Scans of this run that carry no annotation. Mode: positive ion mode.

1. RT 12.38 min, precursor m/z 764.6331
**large** 236.150 / 482.383 / 498.375 / 499.379 / 500.394 / 501.398 / 502.406 / 760.580 / 762.622 / 764.637

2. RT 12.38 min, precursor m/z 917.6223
**large** 323.121 / 351.107 / 561.237 / 802.478 / 857.602 / 858.618 / 914.602 / 915.600 / 915.670 / 917.627

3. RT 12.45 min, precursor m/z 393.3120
**large** 149.025 / 197.126 / 209.129 / 253.161 / 268.180 / 269.186 / 393.315
**small** 97.105 / 133.095 / 359.371

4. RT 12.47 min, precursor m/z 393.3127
**large** 253.160 / 268.182 / 393.313
**small** 109.099 / 149.021 / 170.105 / 183.113 / 227.146 / 254.161 / 269.177

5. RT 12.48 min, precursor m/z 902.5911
**large** 303.117 / 331.119 / 349.128 / 378.196 / 627.234 / 843.559 / 845.535 / 899.597 / 900.589 / 902.600

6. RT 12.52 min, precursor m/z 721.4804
**large** 236.153 / 239.089 / 267.087 / 378.303 / 474.377 / 488.392 / 609.361 / 719.474 / 719.627 / 721.486

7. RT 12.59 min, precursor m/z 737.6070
**large** 236.149 / 456.367 / 474.378 / 475.381 / 498.379 / 502.406 / 733.579 / 734.583 / 735.508 / 737.610

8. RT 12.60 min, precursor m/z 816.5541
**large** 259.093 / 277.110 / 287.093 / 305.102 / 323.111 / 558.473 / 756.539 / 759.498 / 814.549 / 816.562

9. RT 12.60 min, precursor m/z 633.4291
**large** 409.174 / 521.299 / 522.310 / 619.560 / 631.436 / 631.506 / 633.432
**small** 411.187 / 523.321 / 629.494

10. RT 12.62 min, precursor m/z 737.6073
**large** 236.150 / 474.377 / 475.379 / 480.368 / 498.379 / 733.579 / 734.501 / 734.582 / 735.503 / 737.611

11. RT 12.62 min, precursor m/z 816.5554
**large** 236.148 / 277.104 / 323.111 / 496.363 / 558.472 / 756.540 / 759.499 / 813.557 / 814.551 / 816.556

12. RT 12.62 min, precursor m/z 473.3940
**large** 459.276 / 473.395
**small** 471.325 / 471.391

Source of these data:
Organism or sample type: Cyanobacteria
Instrument: maXis
Preparation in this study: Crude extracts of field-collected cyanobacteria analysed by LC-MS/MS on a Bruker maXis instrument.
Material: field-collected marine cyanobacteria crude extract
Method: maXis LC-MS/MS
Dataset: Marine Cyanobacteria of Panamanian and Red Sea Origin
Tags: cyanobacteria
